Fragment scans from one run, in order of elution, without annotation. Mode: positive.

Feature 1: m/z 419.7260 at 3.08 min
strong (>30%): 230.114
medium (5-30%): 155.082 183.150 213.087 217.133 231.119 240.170 245.126 252.145 337.218 365.218 399.203
weak (<5%): 86.080 86.096 116.034 118.083 120.080 129.105 167.118 169.097 232.123 244.129 245.095 284.119 398.213 417.164

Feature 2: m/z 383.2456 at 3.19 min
strong (>30%): 244.127
medium (5-30%): 169.130 185.164 197.128 211.140 213.160 227.104 229.154 245.131 310.212 326.241
weak (<5%): 86.095 115.089 116.067 130.052 147.078 183.148 186.166 213.121 214.164 308.234 322.168 338.211

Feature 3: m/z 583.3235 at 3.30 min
strong (>30%): 229.155 230.161 245.116 327.212
medium (5-30%): 116.070 129.104 167.074 212.112 215.137 230.104 231.091 238.122 244.135 256.127 264.145 310.159 326.165 326.201 342.181 441.251 442.258 468.208 468.251 495.215 576.356 580.306 580.352 581.329

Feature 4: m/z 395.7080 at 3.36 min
strong (>30%): 217.135 229.152 245.127 261.124
medium (5-30%): 86.100 110.072 116.074 118.082 120.077 136.076 155.083 169.135 183.151 218.129 223.109 230.159 233.129 246.129 257.124 262.121 286.167 287.178 290.145 302.148 318.148 330.167 350.186 383.227

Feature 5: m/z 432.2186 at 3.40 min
strong (>30%): 120.081 223.106
medium (5-30%): 76.041 116.071 121.084 169.098 199.108 217.138 227.100 229.154 244.126 245.126 298.140 316.168 326.175
weak (<5%): 91.053 93.072 223.045 224.113 227.069 227.160 228.093 247.141 270.155 322.174 397.215 400.191 413.215

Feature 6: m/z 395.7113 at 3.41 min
strong (>30%): 229.155 237.133
medium (5-30%): 86.092 110.070 116.070 120.077 138.061 182.083 183.147 184.137 209.137 212.153 215.153 220.103 227.080 230.151 233.132 245.124 247.132 257.140 261.130 286.174 307.142 329.218 350.222 351.202 377.197 383.225

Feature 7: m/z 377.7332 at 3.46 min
strong (>30%): 229.155
medium (5-30%): 116.070 183.144 197.108 223.144 225.164 230.159 237.173 263.140 282.195 290.145 296.192 312.184 360.202
weak (<5%): 112.083 120.081 184.148 195.144 199.142 207.130 217.133 254.190 265.143 265.170 334.224 342.215 376.153 377.728

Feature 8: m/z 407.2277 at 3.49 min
strong (>30%): 193.096 215.139
medium (5-30%): 116.074 194.099 216.139 407.231
weak (<5%): 118.086 137.117 145.067 163.074 165.090 170.135 183.125 193.060 223.157 228.102 236.144 245.118 251.136 305.101 317.092 380.190

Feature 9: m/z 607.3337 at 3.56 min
strong (>30%): 229.154 230.113
medium (5-30%): 116.070 120.066 183.149 211.145 212.103 213.087 213.149 215.145 217.133 227.101 231.110 240.173 244.119 245.130 263.134 328.164 337.206 338.222 344.182 360.199 365.224 376.202 589.292 594.324 604.290 607.325

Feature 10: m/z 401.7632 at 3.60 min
strong (>30%): 229.154 251.151
medium (5-30%): 115.088 116.072 132.105 178.137 223.152 230.128 230.157 234.125 235.131 249.091 251.110 362.179 363.176 364.237 376.192
weak (<5%): 140.142 177.074 183.111 183.148 187.118 208.138 218.161 221.101 255.136 361.165 401.758

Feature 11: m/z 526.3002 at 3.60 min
strong (>30%): 215.137 526.301
medium (5-30%): 116.071 171.093 199.075 227.154 229.155 284.174 312.169 313.172 395.234 413.216 524.279
weak (<5%): 176.112 181.096 197.131 215.096 217.137 229.121 230.105 251.146 255.133 323.172 329.224 332.151 384.225 395.193 396.229

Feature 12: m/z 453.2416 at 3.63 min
strong (>30%): 166.084 211.178 215.141 217.130 229.156
medium (5-30%): 116.068 167.080 171.111 193.096 195.142 218.140 225.069 227.105 239.177 245.109 245.130 247.124 247.145 251.152 263.148 265.153 278.038 318.149 326.171 340.216 345.179 352.189 435.252

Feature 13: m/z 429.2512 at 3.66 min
strong (>30%): 116.073 215.138 229.150 245.124 296.101 324.093 429.249
medium (5-30%): 95.060 101.078 102.058 116.044 167.058 169.078 170.059 184.096 185.094 185.131 212.101 213.092 225.131 239.184 249.171 300.172 305.110 311.147 329.176 422.076 427.182

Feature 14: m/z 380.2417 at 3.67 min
strong (>30%): 180.113 229.154 321.189
medium (5-30%): 86.094 116.073 181.120 199.110 230.158 244.134 293.200 322.198 326.178
weak (<5%): 97.080 102.055 164.119 166.065 175.085 183.145 185.095 189.074 211.140 221.182 229.082 259.072 274.109 282.199 294.196 370.188

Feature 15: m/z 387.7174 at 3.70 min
strong (>30%): 229.152
medium (5-30%): 138.077 149.053 172.074 185.102 186.086 187.113 188.115 209.082 230.155 235.117 240.177 243.117 244.145 245.158 246.188 250.123 257.142 258.124 269.164 272.163 273.155 275.115 281.074 302.161 307.131 385.143 386.164

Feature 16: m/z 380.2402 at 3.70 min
strong (>30%): 116.069 229.154
medium (5-30%): 86.101 134.075 134.085 166.083 179.092 180.109 181.107 186.151 187.138 198.119 217.123 227.102 228.017 230.159 231.100 241.172 247.143 248.152 250.162 272.100 290.129 294.172 296.087 302.047 321.192 345.207

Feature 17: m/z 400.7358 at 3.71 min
strong (>30%): 86.101 110.072 116.069 137.030 161.069 175.109 199.123 218.153 229.160 244.132 285.058 334.183 362.181
medium (5-30%): 131.050 167.057 167.087 171.060 211.143 227.089 263.137 268.085 268.111 270.173 342.189 346.236 360.223 364.160 384.192

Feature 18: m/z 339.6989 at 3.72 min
strong (>30%): 116.071 185.104 212.118 325.203
medium (5-30%): 105.031 182.088 183.083 195.093 213.125 214.118 223.088 244.130 252.142 280.182 325.153 326.203 338.170
weak (<5%): 86.097 117.045 117.076 156.080 167.072 169.083 177.030 186.108 187.105 194.078 232.097

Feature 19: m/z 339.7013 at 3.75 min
strong (>30%): 116.070 212.119 325.200
medium (5-30%): 117.075 183.087 185.105 189.073 195.090 209.109 213.127 230.068 280.176 325.141 326.195
weak (<5%): 86.101 105.031 162.102 183.148 192.095 197.127 223.083 237.141 240.112 241.116 245.125 309.196 312.112 338.185

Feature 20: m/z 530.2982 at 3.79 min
strong (>30%): 229.152
medium (5-30%): 116.069 132.100 155.080 197.128 205.148 211.158 229.106 230.157 244.136 245.130 246.136 254.065 339.206 366.184 468.247 485.221 511.224 528.284 530.292
weak (<5%): 120.020 183.146 195.108 217.079 227.123 286.129 360.188 506.190

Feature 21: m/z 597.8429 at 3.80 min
strong (>30%): 116.072 183.145 227.102 229.154 230.114 244.127 247.119 263.138 275.111 326.206 331.163 344.181 360.192 473.274 474.278
medium (5-30%): 169.134 197.133 199.141 211.142 245.118 246.119 342.172 343.185 345.180 455.268 485.245 583.320 596.321

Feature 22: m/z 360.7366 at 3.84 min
strong (>30%): 244.128 253.223 281.226
medium (5-30%): 94.055 115.089 116.072 140.141 141.141 147.085 167.106 171.065 172.111 173.119 199.108 227.110 229.119 232.043 232.098 243.124 245.133 254.230 272.174 282.229 299.132 315.142 317.091 344.163 345.188

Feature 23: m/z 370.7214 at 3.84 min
strong (>30%): 244.128 273.197 301.188
medium (5-30%): 106.067 109.101 120.078 135.047 147.079 152.073 160.111 161.113 174.132 227.098 227.140 228.043 237.163 246.133 252.095 253.187 253.733 273.128 274.199 275.203 285.149 301.143 349.222 366.152 368.200

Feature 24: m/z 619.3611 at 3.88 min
strong (>30%): 213.156 312.224 344.182
medium (5-30%): 118.086 181.092 185.163 199.108 214.164 227.103 229.124 229.155 230.109 230.156 244.128 245.116 245.125 263.128 312.175 313.232 314.188 342.183 345.183 358.204 427.267 455.256 472.232 583.320 584.319

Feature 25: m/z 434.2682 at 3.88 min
strong (>30%): 86.094 132.104 187.102 197.132 215.142 230.085 243.130 246.141 272.127 296.191 317.693
medium (5-30%): 98.934 150.986 168.125 170.133 180.104 217.132 245.985 253.191 264.136 273.192 275.164 276.116 298.195 304.104 357.019 365.238 395.194

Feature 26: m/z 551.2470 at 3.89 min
strong (>30%): 229.156 551.249
medium (5-30%): 86.099 116.066 174.133 199.148 200.136 215.138 226.115 228.130 230.113 230.160 239.134 244.126 245.113 251.139 255.114 263.137 283.102 283.136 305.077 313.187 326.201 358.146 421.205 438.161 533.232 549.264

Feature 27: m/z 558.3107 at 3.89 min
strong (>30%): 215.135 229.151 236.141 264.136 360.182
medium (5-30%): 116.073 121.926 183.152 195.107 219.104 227.095 230.121 230.166 236.089 237.126 244.130 245.051 245.115 246.109 261.157 263.139 288.190 310.217 330.160 345.151 361.188 538.289 543.185

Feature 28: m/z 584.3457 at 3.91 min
strong (>30%): 360.189
medium (5-30%): 116.074 120.053 183.151 197.125 197.167 199.110 211.145 215.135 217.132 225.149 227.100 229.156 232.161 244.126 245.124 249.124 263.139 264.141 322.203 326.207 342.175 344.177 359.173 361.190 362.195 479.224 584.349

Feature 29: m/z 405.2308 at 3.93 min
strong (>30%): 244.126
medium (5-30%): 115.088 147.082 148.063 158.065 167.137 169.132 195.150 197.129 207.131 211.123 217.137 224.149 226.124 227.103 228.074 229.128 243.151 245.118 260.111 292.197 320.182 324.208 325.175 341.137 342.217 352.205 370.203

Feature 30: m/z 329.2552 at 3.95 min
strong (>30%): 329.260
medium (5-30%): 113.073 158.090 159.072 169.137 175.109 185.163 193.070 195.041 213.172 234.114 244.132 256.182 270.213 270.757 297.083 311.201 312.202 312.237 314.163 326.950

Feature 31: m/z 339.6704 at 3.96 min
strong (>30%): 116.071 258.063 325.138
medium (5-30%): 86.100 172.085 183.143 185.156 194.116 204.109 212.033 212.065 212.149 227.101 229.110 240.050 252.202 258.021 261.114 267.161 280.185 292.129 293.203 297.081 297.157 308.141 326.144 328.315 337.241

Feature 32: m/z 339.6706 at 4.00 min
strong (>30%): 116.074 325.138
medium (5-30%): 120.073 147.076 171.118 172.121 183.150 192.055 199.078 199.145 212.057 221.134 232.132 239.075 245.132 254.084 257.048 258.060 259.068 270.160 271.159 283.101 304.013 309.158 324.167 326.157

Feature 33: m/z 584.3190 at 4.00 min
strong (>30%): 116.073 183.149 211.146 231.124 259.113 326.207 356.177 360.192 469.249 584.327
medium (5-30%): 146.037 169.127 175.063 184.114 215.139 217.129 223.127 225.165 227.104 229.155 242.154 263.145 327.214 342.181 344.178 361.198 441.264 470.259

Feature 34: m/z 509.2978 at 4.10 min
strong (>30%): 229.153 281.148 394.229
medium (5-30%): 86.094 88.050 106.057 116.068 157.109 211.134 240.147 255.113 265.052 281.088 282.158 326.206 328.215 340.139 366.238 367.241 395.234 509.293
weak (<5%): 209.098 216.136 228.145 239.111 326.157 327.154 507.194

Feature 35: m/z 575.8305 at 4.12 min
strong (>30%): 116.070 199.110 217.133 225.157 229.154 326.214 330.214 342.178 343.194 344.180
medium (5-30%): 167.080 185.087 193.100 198.164 200.139 211.145 218.111 218.141 227.106 230.113 238.122 243.133 248.180 345.172 376.209 384.163 409.271 546.835

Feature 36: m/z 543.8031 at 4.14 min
strong (>30%): 116.070 229.151
medium (5-30%): 120.052 120.078 130.073 136.075 170.132 173.129 177.100 195.154 207.110 211.146 215.135 230.148 233.141 240.175 252.136 265.125 272.160 312.149 324.132 327.222 356.223 392.153 447.238 468.782 500.270 542.263

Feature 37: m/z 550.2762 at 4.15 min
strong (>30%): 230.111 245.111 326.210
medium (5-30%): 116.073 117.072 119.051 126.058 141.104 147.060 169.130 207.089 213.090 215.135 229.157 231.123 233.150 235.143 244.133 250.110 264.160 275.147 337.217 360.152 365.227 377.173 416.194 547.354 548.250

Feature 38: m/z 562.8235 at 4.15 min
strong (>30%): 116.068 118.082 171.152 199.146 204.178 217.140 227.109 229.158 262.107 294.131 326.173 342.183 344.150 344.183
medium (5-30%): 104.053 117.071 169.084 199.105 218.112 245.117 265.122 277.127 316.189 347.200 358.209 454.223 545.270 561.237

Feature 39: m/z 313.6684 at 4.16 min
strong (>30%): 116.070 178.062 206.058 273.133 301.131
medium (5-30%): 117.077 160.053 183.151 188.050 200.165 202.163 211.142 274.139 302.127
weak (<5%): 86.098 95.049 97.062 183.132 184.142 187.064 197.092 197.130 207.060 255.119 273.070 275.142 277.210 296.231

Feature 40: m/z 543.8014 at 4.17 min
strong (>30%): 116.072 207.113 215.137 229.157
medium (5-30%): 120.078 155.079 166.051 183.144 187.088 209.122 217.132 227.146 229.120 244.127 271.067 296.104 309.158 321.929 326.214 330.185 333.119 386.095 409.267 416.210 426.300 505.258 538.263 541.338

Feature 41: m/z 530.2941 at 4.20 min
strong (>30%): 229.100 229.131 229.151 530.296
medium (5-30%): 116.073 160.074 200.137 230.138 233.088 253.067 255.107 274.155 288.185 301.074 327.182 347.175 353.224 354.215 360.159 360.194 375.162 381.216 399.172 415.173 425.177 444.673 468.752 528.222

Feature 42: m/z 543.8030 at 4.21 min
strong (>30%): 116.071 229.154
medium (5-30%): 117.075 120.058 190.107 229.107 230.149 233.141 244.141 252.079 261.125 337.163 376.213 386.184 473.288 505.253 533.254 541.335
weak (<5%): 211.140 217.133 245.101 255.117 267.166 283.103 359.195 360.191 482.099 541.248

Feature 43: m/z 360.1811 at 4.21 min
strong (>30%): 103.043 147.050 157.096 167.069 168.078 186.088 198.090 213.092 226.148 236.139 254.113 258.143 270.153 271.116 271.164 282.107 282.141 290.066 294.138 296.168 298.148 300.153 300.176 306.074 314.158 324.129 348.126 358.081

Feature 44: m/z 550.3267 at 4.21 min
strong (>30%): 230.114 260.195 274.083 387.169 500.253
medium (5-30%): 104.053 116.073 147.109 227.165 228.129 229.151 244.129 245.112 246.089 246.112 256.076 275.096 313.221 326.206 341.219 342.145 359.169 388.178 389.169 437.289 483.215 541.815 543.385

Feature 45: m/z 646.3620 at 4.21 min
strong (>30%): 263.139 360.191 361.199
medium (5-30%): 116.073 132.100 160.110 171.077 199.147 215.143 229.115 229.155 230.123 244.124 247.153 251.128 261.128 264.139 270.052 284.135 287.177 308.158 309.153 344.174 383.232 533.257 568.280 644.390 646.362

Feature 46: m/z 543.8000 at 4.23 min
strong (>30%): 116.072 117.071 215.137 229.148 244.131 316.183
medium (5-30%): 120.074 155.080 201.119 203.143 216.146 217.113 228.132 229.082 229.909 230.114 231.161 238.132 245.099 261.128 326.213 337.168 396.266 397.276 446.205 505.253 533.275 541.355

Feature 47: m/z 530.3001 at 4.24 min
strong (>30%): 229.155 230.155 263.139 299.126 530.297
medium (5-30%): 147.083 156.086 185.127 186.118 214.076 227.113 230.098 239.134 243.143 245.123 247.107 272.015 287.137 308.100 312.185 324.219 330.078 340.114 356.662 359.188 377.218 401.177 420.188

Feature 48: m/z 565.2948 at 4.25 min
strong (>30%): 230.114
medium (5-30%): 133.062 169.129 171.145 193.057 193.096 194.101 195.111 200.137 209.111 221.092 222.090 226.116 227.091 229.163 230.077 231.114 245.122 294.183 318.152 319.148 329.195 342.182 344.174 345.181 454.755 455.284 468.247

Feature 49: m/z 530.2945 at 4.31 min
strong (>30%): 116.070 229.153 530.298
medium (5-30%): 117.079 118.090 120.079 129.105 131.072 155.077 156.068 178.091 183.145 198.150 217.128 230.108 269.064 271.134 273.122 280.205 283.099 285.190 302.109 302.150 309.131 365.207 366.213 442.274 527.382

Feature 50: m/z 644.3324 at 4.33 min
strong (>30%): 229.153 644.333
medium (5-30%): 213.125 227.107 230.159 244.132 255.110 256.116 257.156 283.110 326.211 340.180 342.244 360.189 380.157 388.192 416.184 493.249 494.244 624.343
weak (<5%): 201.122 215.123 263.113 284.114 296.151 394.170 416.154 418.192

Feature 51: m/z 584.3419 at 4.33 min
strong (>30%): 215.139 229.135 243.145 370.207 584.342
medium (5-30%): 106.046 131.050 158.057 159.027 198.113 211.130 211.181 216.144 227.118 230.124 232.142 239.175 257.117 283.106 310.210 315.180 342.222 352.211 354.059 369.727 380.162 437.270 566.324

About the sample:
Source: Staphylococcus epidermidis
Mass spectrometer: maXis
Study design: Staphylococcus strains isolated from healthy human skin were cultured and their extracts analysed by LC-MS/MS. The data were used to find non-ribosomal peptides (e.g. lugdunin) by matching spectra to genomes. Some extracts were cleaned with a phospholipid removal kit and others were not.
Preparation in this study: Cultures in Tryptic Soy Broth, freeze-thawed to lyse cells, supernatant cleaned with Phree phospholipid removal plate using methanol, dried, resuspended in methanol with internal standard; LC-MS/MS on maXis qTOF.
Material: bacterial culture supernatant extract
Setting: healthy human skin isolate
Medium: Tryptic Soy Broth
Extract: methanol
Title: Staphylococcus healthy skin isolates
MassIVE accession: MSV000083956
